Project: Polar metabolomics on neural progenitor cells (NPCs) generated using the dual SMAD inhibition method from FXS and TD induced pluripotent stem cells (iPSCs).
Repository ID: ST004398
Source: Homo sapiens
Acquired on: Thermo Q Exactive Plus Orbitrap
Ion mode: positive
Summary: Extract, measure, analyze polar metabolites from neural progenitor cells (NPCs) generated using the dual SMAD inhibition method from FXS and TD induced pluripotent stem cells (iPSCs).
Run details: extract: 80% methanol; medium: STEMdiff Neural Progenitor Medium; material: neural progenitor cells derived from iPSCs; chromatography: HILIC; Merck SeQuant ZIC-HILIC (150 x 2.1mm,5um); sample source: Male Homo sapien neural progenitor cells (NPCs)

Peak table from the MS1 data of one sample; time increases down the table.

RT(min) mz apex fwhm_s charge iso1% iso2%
7.89 116.107 1.7e5 10 - - -
7.89 124.041 1.7e5 17 - - -
7.91 389.179 4.9e5 7 - - -
7.91 131.162 2.7e5 83 - - -
7.91 388.341 2.5e5 34 - - -
7.91 241.154 2.3e5 16 - - -
7.91 125.038 2.0e5 21 - - -
7.94 87.079 4.4e5 13 - - -
7.94 136.048 4.0e5 14 - - -
7.94 259.107 3.5e5 11 - - -
7.94 87.056 2.3e5 18 - - -
7.94 124.999 1.9e5 10 - - -
7.94 157.133 1.6e5 23 - - -
7.96 194.077 3.8e5 11 - - -
7.96 368.156 2.1e5 13 - - -
7.96 129.102 1.9e5 18 - - -
7.96 193.133 1.7e5 11 - - -
7.98 284.079 5.3e5 20 - - -
7.98 131.082 4.1e5 8 - - -
7.98 361.087 3.4e5 10 - - -
7.98 340.153 3.0e5 11 - - -
7.98 283.110 2.7e5 11 - - -
7.98 228.232 2.5e5 148 - - -
7.98 151.097 1.8e5 77 - - -
8.03 405.209 6.5e5 10 - - -
8.03 88.112 4.0e5 16 - - -
8.03 79.022 3.1e5 144 - - -
8.03 385.003 2.7e5 20 - - -
8.03 222.035 2.4e5 6 - - -
8.05 101.108 3.3e5 10 - - -
8.05 100.076 3.1e5 176 - - -
8.05 127.087 2.9e5 11 - - -
8.05 165.051 2.2e5 7 - - -
8.05 91.055 1.1e5 7 - - -
8.08 204.087 1.4e5 7 - - -
8.08 112.051 1.2e5 7 - - -
8.10 98.097 2.7e5 55 - - -
8.10 367.150 2.0e5 6 - - -
8.10 347.085 1.4e5 7 - - -
8.13 278.065 5.2e5 13 - - -
8.13 163.133 2.6e5 16 - - -
8.13 242.175 2.5e5 17 - - -
8.13 708.079 2.3e5 15 - - -
8.13 241.154 1.6e5 7 - - -
8.13 339.264 1.6e5 8 - - -
8.15 210.072 3.9e5 17 - - -
8.15 229.118 3.4e5 13 - - -
8.15 169.054 2.8e5 10 - - -
8.15 564.050 2.7e5 11 - - -
8.17 92.017 6.1e5 10 - - -
8.17 73.790 5.2e5 11 - - -
8.17 146.165 4.3e5 20 - - -
8.20 125.071 6.4e5 20 - - -
8.20 130.773 6.1e5 14 - - -
8.20 542.068 6.1e5 14 - - -
8.20 129.333 5.7e5 15 - - -
8.20 112.023 3.6e5 8 - - -
8.20 206.147 2.5e5 25 - - -
8.20 141.138 2.3e5 38 - - -
8.20 75.031 1.9e5 14 - - -
8.20 84.056 1.8e5 24 - - -
8.22 112.039 6.2e5 14 - - -
8.22 85.042 5.5e5 8 - - -
8.22 225.054 4.3e5 21 - - -
8.22 193.122 3.6e5 23 - - -
8.22 107.061 3.3e5 23 - - -
8.22 95.013 3.1e5 14 - - -
8.22 85.052 2.2e5 17 - - -
8.24 156.065 5.1e5 11 - - -
8.24 461.184 4.1e5 13 - - -
8.24 293.145 4.0e5 14 - - -
8.24 124.059 3.3e5 37 - - -
8.24 147.511 3.0e5 11 - - -
8.24 219.995 1.8e5 14 - - -
8.27 126.022 6.7e5 13 - - -
8.27 146.212 5.3e5 15 - - -
8.27 85.052 4.9e5 6 - - -
8.27 129.331 4.6e5 18 - - -
8.27 130.775 4.4e5 15 - - -
8.27 166.086 2.6e5 34 - - -
8.29 95.061 3.9e5 24 - - -
8.29 96.081 3.2e5 56 - - -
8.29 331.092 2.7e5 14 - - -
8.29 250.086 2.6e5 17 - - -
8.29 84.037 2.1e5 15 - - -
8.29 358.164 2.1e5 13 - - -
8.31 337.097 3.5e5 17 - - -
8.31 315.127 2.5e5 6 - - -
8.31 250.051 2.3e5 13 - - -
8.31 366.064 1.8e5 6 - - -
8.31 183.101 1.7e5 13 - - -
8.31 235.634 1.2e5 10 - - -
8.34 381.079 2.4e5 6 - - -
8.34 98.060 1.3e5 6 - - -
8.36 116.034 5.3e5 8 - - -
8.36 177.024 4.1e5 6 - - -
8.36 244.165 2.5e5 20 - - -
8.36 139.018 2.5e5 16 - - -
8.36 122.081 1.7e5 11 - - -
8.36 114.055 1.5e5 17 - - -
8.36 172.116 1.5e5 16 - - -
8.36 415.143 1.2e5 11 - - -
8.36 73.085 1.1e5 14 - - -
8.38 233.076 2.3e5 7 - - -
8.38 344.065 2.1e5 7 - - -
8.38 136.087 2.0e5 17 - - -
8.38 476.129 1.8e5 6 - - -
8.38 163.098 1.5e5 14 - - -
8.38 100.040 1.4e5 17 - - -
8.38 109.101 1.1e5 8 - - -
8.38 278.134 9.7e4 7 - - -
8.41 212.053 3.8e5 6 - - -
8.41 112.051 3.2e5 13 - - -
8.41 407.269 3.0e5 17 - - -
8.41 204.134 2.6e5 7 - - -
8.41 179.064 2.2e5 23 - - -
8.41 329.192 2.0e5 10 - - -
8.41 158.081 1.4e5 10 - - -
8.41 240.142 1.3e5 13 - - -
8.41 157.074 1.3e5 11 - - -
8.41 259.190 1.2e5 11 - - -
8.41 184.181 1.2e5 13 - - -
8.41 70.066 1.1e5 10 - - -
8.41 159.157 9.9e4 10 - - -
8.41 175.098 9.9e4 10 - - -
8.41 145.133 9.8e4 13 - - -
8.41 380.241 9.6e4 7 - - -
8.41 156.138 8.9e4 11 - - -
8.41 200.201 7.6e4 7 - - -
8.41 162.076 6.2e4 7 - - -
8.43 352.054 5.5e5 16 - - -
8.43 235.128 3.4e5 10 - - -
8.43 277.199 2.8e5 23 - - -
8.43 146.081 2.7e5 20 - - -
8.43 94.045 1.3e5 13 - - -
8.43 76.021 1.1e5 13 - - -
8.43 462.113 9.3e4 6 - - -
8.43 142.086 8.2e4 10 - - -
8.43 270.315 7.4e4 8 - - -
8.43 133.076 4.8e4 8 - - -
8.45 222.116 3.3e5 16 - - -
8.45 347.050 3.2e5 14 - - -
8.45 104.067 2.6e5 7 - - -
8.45 653.121 2.1e5 10 - - -
8.45 301.186 2.0e5 11 - - -
8.45 228.232 1.9e5 20 - - -
8.45 348.070 1.4e5 11 - - -
8.45 276.155 1.3e5 7 - - -
8.45 675.106 1.2e5 8 - - -
8.45 398.232 1.2e5 13 - - -
8.45 267.097 1.1e5 10 - - -
8.45 166.046 7.0e4 13 - - -
8.48 659.139 5.0e5 11 - - -
8.48 334.106 2.8e5 8 - - -
8.48 339.264 2.2e5 17 - - -
8.48 284.196 2.0e5 13 - - -
8.48 76.021 1.9e5 13 - - -
8.48 291.064 1.8e5 11 - - -
8.48 105.068 1.6e5 11 - - -
8.48 72.045 1.2e5 10 - - -
8.48 214.099 1.2e5 10 - - -
8.48 263.087 1.1e5 7 - - -
8.48 144.102 8.5e4 6 - - -
8.50 128.071 6.1e5 17 - - -
8.50 386.068 3.7e5 10 - - -
8.50 77.022 3.0e5 10 - - -
8.50 101.060 1.3e5 16 - - -
8.50 101.108 1.1e5 17 - - -
8.52 162.022 3.8e5 10 - - -
8.52 348.043 3.0e5 14 - - -
8.52 126.066 2.4e5 16 - - -
8.52 290.080 2.1e5 10 - - -
8.52 73.077 1.7e5 17 - - -
8.52 245.059 1.7e5 11 - - -
8.52 100.022 1.6e5 11 - - -
8.52 199.107 1.4e5 10 - - -
8.52 75.056 1.3e5 11 - - -
8.52 241.154 1.1e5 14 - - -
8.52 166.064 1.1e5 13 - - -
8.52 157.097 1.1e5 11 - - -
8.55 308.105 5.8e5 10 - - -
8.55 519.178 4.0e5 11 - - -
8.55 227.114 3.6e5 7 - - -
8.55 194.084 2.5e5 18 - - -
8.55 75.100 2.5e5 10 - - -
8.55 161.096 2.0e5 16 - - -
8.55 163.075 1.9e5 16 - - -
8.55 308.148 1.7e5 4 - - -
8.55 143.081 1.6e5 6 - - -
8.55 158.165 1.4e5 13 - - -
8.55 82.066 1.4e5 8 - - -
8.55 180.052 1.1e5 7 - - -
8.55 178.107 9.8e4 13 - - -
8.57 252.107 5.3e5 6 - - -
8.57 154.017 4.2e5 10 - - -
8.57 384.114 3.6e5 8 - - -
8.57 333.177 3.5e5 6 - - -
8.57 266.123 3.2e5 6 - - -
8.57 180.062 2.3e5 7 - - -
8.57 157.133 2.3e5 18 - - -
8.57 100.051 1.8e5 17 - - -
8.57 152.049 1.6e5 8 - - -
8.57 568.184 1.5e5 13 - - -
8.57 403.232 1.1e5 14 - - -
8.60 98.984 5.0e5 4 - - -
8.60 131.034 4.6e5 7 - - -
8.60 85.029 2.8e5 10 - - -
8.60 340.027 2.7e5 6 - - -
8.62 301.127 4.1e5 6 - - -
8.62 172.133 2.1e5 18 - - -
8.64 264.047 4.1e5 17 - - -
8.64 198.053 4.1e5 8 - - -
8.69 71.073 2.8e5 7 - - -
8.71 286.591 6.1e5 17 - - -
8.71 480.652 4.5e5 13 - - -
8.71 91.055 2.4e5 18 - - -
8.74 469.656 6.0e5 14 - - -
8.74 91.784 4.2e5 15 - - -
8.74 561.194 3.7e5 11 - - -
8.76 207.059 4.1e5 24 - - -
8.76 378.625 3.7e5 15 - - -
8.76 652.726 3.6e5 10 - - -
8.76 184.680 3.0e5 20 - - -
8.78 116.034 5.3e5 8 - - -
8.78 263.054 4.8e5 34 - - -
8.78 184.683 4.3e5 10 - - -
8.78 265.079 3.7e5 23 - - -
8.78 367.066 2.7e5 11 - - -
8.81 80.973 3.5e5 15 - - -
8.81 449.087 2.5e5 11 - - -
8.83 162.076 6.7e5 10 - - -
8.83 592.161 6.2e5 11 - - -
8.83 578.227 2.3e5 7 - - -
8.85 284.052 1.9e5 10 - - -
8.85 146.165 1.9e5 13 - - -
8.88 297.588 5.8e5 7 - - -
8.88 184.156 3.7e5 10 - - -
8.88 405.094 3.7e5 14 - - -
8.88 336.140 3.6e5 13 - - -
8.88 133.061 1.3e5 26 - - -
8.90 284.032 4.2e5 11 - - -
8.90 101.108 3.4e5 7 - - -
8.90 307.575 2.8e5 7 - - -
8.90 173.021 1.8e5 7 - - -
8.90 147.073 1.3e5 13 - - -
8.90 158.081 9.7e4 10 - - -
8.92 513.139 2.9e5 10 - - -
8.92 70.066 1.2e5 11 - - -
8.95 183.995 3.2e5 7 - - -
8.95 611.102 2.0e5 10 - - -
8.95 228.037 1.9e5 10 - - -
8.95 358.122 1.7e5 8 - - -
8.95 234.077 1.5e5 8 - - -
8.95 491.157 1.3e5 10 - - -
8.97 330.072 4.0e5 13 - - -
8.97 310.113 3.1e5 13 - - -
8.97 450.018 1.6e5 8 - - -
8.97 439.072 1.4e5 6 - - -
8.97 306.075 1.2e5 8 - - -
8.99 417.090 2.7e5 11 - - -
8.99 149.060 2.1e5 84 - - -
8.99 271.103 1.5e5 10 - - -
8.99 238.092 1.4e5 11 - - -
8.99 184.129 1.2e5 11 - - -
9.02 431.072 5.9e5 10 - - -
9.02 308.064 3.7e5 8 - - -
9.02 455.075 2.8e5 10 - - -
9.02 237.996 1.8e5 11 - - -
9.02 194.028 1.5e5 14 - - -
9.02 134.081 1.4e5 13 - - -
9.02 470.143 1.3e5 10 - - -
9.02 628.127 1.2e5 7 - - -
9.02 140.126 1.0e5 27 - - -
9.02 148.075 9.4e4 27 - - -
9.02 213.094 8.7e4 37 - - -
9.04 112.051 5.7e5 16 - - -
9.04 213.040 3.7e5 11 - - -
9.04 194.032 2.3e5 6 - - -
9.04 249.998 1.6e5 7 - - -
9.04 138.103 9.3e4 35 - - -
9.04 124.044 9.2e4 18 - - -
9.04 117.074 8.8e4 10 - - -
9.04 511.096 8.3e4 10 - - -
9.07 819.123 4.2e5 9 - - -
9.07 445.060 4.1e5 9 - - -
9.07 263.049 3.6e5 37 - - -
9.07 379.237 3.3e5 263 - - -
9.07 407.269 2.9e5 31 1 30 -
9.07 96.045 2.7e5 10 - - -
9.07 172.072 2.6e5 13 - - -
9.07 634.113 1.9e5 7 - - -
9.07 483.045 1.7e5 7 - - -
9.07 136.048 1.4e5 13 - - -
9.07 639.072 1.2e5 7 - - -
9.07 315.272 1.0e5 28 - - -
9.07 316.065 9.3e4 10 - - -
9.07 377.098 9.3e4 10 - - -
9.07 315.058 8.7e4 7 - - -
9.07 101.035 5.6e4 10 - - -
9.09 616.045 3.1e5 9 - - -
9.09 625.115 1.8e5 11 - - -
9.09 415.122 1.4e5 7 - - -
9.09 166.064 9.7e4 23 - - -
9.09 91.029 9.2e4 158 - - -
9.09 105.070 8.5e4 44 - - -
9.09 94.066 7.1e4 40 - - -
9.09 106.086 4.9e4 10 - - -
9.09 185.165 4.7e4 10 - - -
9.11 422.035 5.1e5 13 - - -
9.11 90.055 4.8e5 149 - - -
9.11 139.018 3.1e5 31 - - -
9.11 184.051 2.7e5 13 - - -
9.11 184.045 2.6e5 10 - - -
9.11 841.104 1.9e5 10 - - -
9.11 791.154 1.7e5 16 - - -
9.11 423.130 1.1e5 6 - - -
9.11 97.029 1.0e5 13 - - -
9.11 223.119 8.7e4 17 - - -
9.11 498.219 7.0e4 6 - - -
9.11 125.107 6.9e4 18 - - -
9.11 116.053 6.4e4 13 - - -
9.11 99.067 6.2e4 18 - - -
9.11 216.063 5.9e4 11 - - -
9.11 120.089 4.9e4 13 - - -
9.14 144.065 6.1e5 13 - - -
9.14 282.118 4.2e5 10 - - -
9.14 96.081 4.1e5 21 - - -
9.14 340.027 3.7e5 18 - - -
9.14 168.066 3.4e5 13 - - -
9.14 193.036 1.7e5 16 - - -
9.14 653.146 1.6e5 11 - - -
9.14 267.173 1.6e5 18 - - -
9.14 100.022 1.4e5 16 - - -
9.14 82.014 1.3e5 26 - - -
9.14 340.267 9.0e4 9 - - -
9.14 178.071 8.2e4 13 - - -
9.14 141.102 7.8e4 11 - - -
9.14 225.196 5.6e4 13 - - -
9.14 230.175 5.4e4 7 - - -
9.16 324.058 4.3e5 10 - - -
9.16 284.196 2.6e5 23 - - -
9.16 615.154 2.2e5 11 - - -
9.16 260.053 2.0e5 9 - - -
9.16 426.991 1.1e5 11 - - -
9.16 646.042 9.5e4 11 - - -
9.16 257.153 7.2e4 18 - - -
9.16 143.039 5.7e4 14 - - -
9.16 136.112 5.5e4 9 - - -
9.16 159.100 5.4e4 13 - - -
9.16 201.123 4.7e4 38 - - -
9.18 164.067 5.9e5 41 - - -
9.18 262.103 4.2e5 11 - - -
9.18 190.107 1.9e5 20 - - -
9.18 141.051 1.9e5 24 - - -
9.18 652.053 1.6e5 11 - - -
9.18 388.181 1.4e5 16 - - -
9.18 115.095 6.6e4 21 - - -
9.21 191.066 2.1e5 14 - - -
9.21 276.119 2.0e5 20 - - -
9.21 97.992 1.7e5 26 - - -
9.21 365.105 1.5e5 14 - - -
9.21 128.954 6.2e4 7 - - -
9.21 169.086 6.0e4 11 - - -
9.23 83.061 5.8e5 45 - - -
9.23 330.073 3.9e5 10 - - -
9.23 749.108 2.0e5 6 - - -
9.23 353.062 1.8e5 17 - - -
9.23 546.028 1.1e5 6 - - -
9.23 205.082 1.1e5 21 - - -
9.23 375.044 7.6e4 6 - - -
9.23 227.223 5.9e4 6 - - -
9.23 105.034 5.0e4 7 - - -
9.25 185.990 2.9e5 6 - - -
9.25 205.035 2.5e5 20 - - -
9.25 347.074 2.5e5 6 - - -
9.25 327.009 2.4e5 6 - - -
9.25 204.134 2.4e5 10 - - -
9.25 241.985 1.5e5 6 - - -
9.25 235.092 1.1e5 37 - - -
9.25 250.050 1.0e5 10 - - -
9.25 165.077 7.3e4 292 - - -
9.28 120.966 2.8e5 20 - - -
9.28 89.108 2.2e5 11 - - -
9.28 205.022 2.2e5 10 - - -
9.28 385.059 2.1e5 9 - - -
9.28 446.033 2.1e5 7 - - -
9.28 364.994 2.0e5 6 - - -
9.28 488.002 1.9e5 7 - - -
9.28 179.982 1.6e5 14 - - -
9.28 246.049 1.4e5 10 - - -
9.28 146.165 1.4e5 9 - - -
9.28 468.028 1.1e5 11 - - -
9.28 279.686 7.5e4 11 - - -
9.28 181.122 4.4e4 9 - - -
9.30 466.020 5.6e5 7 - - -
9.30 446.046 4.9e5 9 - - -
9.30 277.139 3.1e5 9 - - -
9.30 728.082 2.0e5 7 - - -
9.30 587.052 2.0e5 7 1 51 -
9.30 184.099 1.6e5 11 - - -
